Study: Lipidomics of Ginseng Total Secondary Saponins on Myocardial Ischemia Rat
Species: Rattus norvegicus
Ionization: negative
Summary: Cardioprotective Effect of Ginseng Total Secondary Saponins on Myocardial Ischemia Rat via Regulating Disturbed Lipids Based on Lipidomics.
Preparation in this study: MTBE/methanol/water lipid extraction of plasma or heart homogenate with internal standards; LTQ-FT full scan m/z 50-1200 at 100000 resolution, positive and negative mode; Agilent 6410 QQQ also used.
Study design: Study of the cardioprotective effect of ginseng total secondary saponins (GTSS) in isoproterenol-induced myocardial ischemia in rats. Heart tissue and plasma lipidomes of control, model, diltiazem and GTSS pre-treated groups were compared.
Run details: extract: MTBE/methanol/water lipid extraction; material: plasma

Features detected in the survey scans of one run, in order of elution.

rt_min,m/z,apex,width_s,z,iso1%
15.11,913.708,2.1e3,12,-,-
15.11,846.560,1.6e3,30,-,-
15.17,401.281,1.4e3,8,-,-
15.19,1013.830,5.5e3,9,1,57
15.19,794.530,2.3e3,24,-,-
15.19,880.609,2.0e3,17,-,-
15.19,850.490,1.3e3,13,-,-
15.20,828.555,6.3e3,14,1,55
15.20,600.391,6.0e3,12,-,-
15.20,940.648,2.4e3,12,-,-
15.20,854.575,2.0e3,33,-,-
15.20,941.640,1.6e3,10,-,-
15.22,923.586,2.5e3,33,-,-
15.22,815.554,2.0e3,19,-,-
15.22,602.388,1.9e3,8,-,-
15.24,871.583,3.2e3,30,-,-
15.24,925.665,2.0e3,44,-,-
15.24,847.565,1.9e3,7,-,-
15.26,816.533,4.9e3,28,-,-
15.26,836.566,1.6e3,19,-,-
15.26,966.664,1.0e3,7,-,-
15.28,792.533,5.9e3,52,-,-
15.28,845.568,3.5e3,32,-,-
15.28,871.553,3.1e3,24,-,-
15.30,940.727,5.3e3,7,-,-
15.30,857.614,2.6e3,9,-,-
15.30,848.652,1.6e3,12,-,-
15.31,939.725,5.3e3,10,-,-
15.31,966.743,3.7e3,9,-,-
15.31,856.597,3.1e3,9,-,-
15.31,725.510,2.9e3,11,-,-
15.31,610.420,2.4e3,19,-,-
15.33,816.581,9.3e2,7,-,-
15.35,889.708,6.2e3,7,1,53
15.35,899.736,5.1e3,5,1,60
15.35,568.363,2.3e3,12,-,-
15.37,916.727,3.9e3,8,-,-
15.41,794.550,1.8e3,7,-,-
15.42,840.533,1.7e3,20,-,-
15.46,850.492,1.8e3,11,-,-
15.46,888.554,1.7e3,10,-,-
15.48,885.523,1.4e3,22,-,-
15.50,977.840,2.0e3,5,-,-
15.53,854.576,2.6e3,12,-,-
15.53,836.567,1.8e3,7,-,-
15.57,850.668,1.8e3,14,-,-
15.59,847.648,1.5e3,7,-,-
15.59,790.582,1.4e3,13,-,-
15.62,940.648,3.5e3,22,-,-
15.62,848.651,1.5e3,8,-,-
15.62,713.513,8.0e2,13,-,-
15.70,976.838,4.4e3,8,1,61
15.75,600.391,6.2e3,22,1,41
15.75,830.566,1.6e3,22,-,-
15.81,887.540,1.5e3,20,-,-
15.82,794.530,2.5e3,9,-,-
15.82,884.520,1.8e3,28,-,-
15.86,879.597,2.6e3,30,-,-
15.86,876.683,1.4e3,11,-,-
15.90,891.723,6.5e3,9,1,52
15.90,918.742,4.6e3,7,-,-
15.90,901.751,3.0e3,7,-,-
15.90,846.681,2.0e3,11,-,-
15.90,778.562,1.9e3,11,-,-
15.92,856.596,2.7e3,22,-,-
15.92,846.560,1.7e3,9,-,-
15.92,418.293,1.2e3,7,-,-
15.93,792.533,5.7e3,20,1,49
15.93,886.555,4.5e3,21,-,-
15.93,896.567,1.1e3,9,-,-
15.95,844.565,5.3e3,19,-,-
15.95,828.579,3.9e3,16,-,-
15.95,847.583,3.0e3,20,-,-
15.95,899.585,2.9e3,15,-,-
15.95,923.586,2.4e3,19,-,-
15.95,817.537,2.2e3,13,-,-
15.95,849.664,2.0e3,25,-,-
15.95,847.650,1.8e3,10,-,-
15.95,791.492,1.5e3,28,-,-
15.97,895.552,2.3e3,28,-,-
15.97,860.520,2.1e3,35,-,-
15.97,872.569,1.5e3,13,-,-
15.99,794.549,2.3e3,13,-,-
16.01,968.824,4.0e3,7,-,-
16.01,826.540,1.2e3,9,-,-
16.06,952.836,5.4e3,9,1,81
16.13,884.519,1.8e3,12,-,-
16.13,941.641,1.7e3,7,-,-
16.13,830.563,1.7e3,16,-,-
16.17,821.568,1.8e3,7,-,-
16.17,418.294,1.2e3,7,-,-
16.26,744.423,2.0e3,7,-,-
16.26,1121.925,1.9e3,15,-,-
16.26,413.279,1.3e3,11,-,-
16.28,955.856,2.5e3,8,-,-
16.32,1095.910,3.1e3,9,-,-
16.32,995.842,2.5e3,8,-,-
16.33,968.824,4.6e3,10,1,77
16.35,942.808,2.2e3,5,-,-
16.35,713.456,1.6e3,5,-,-
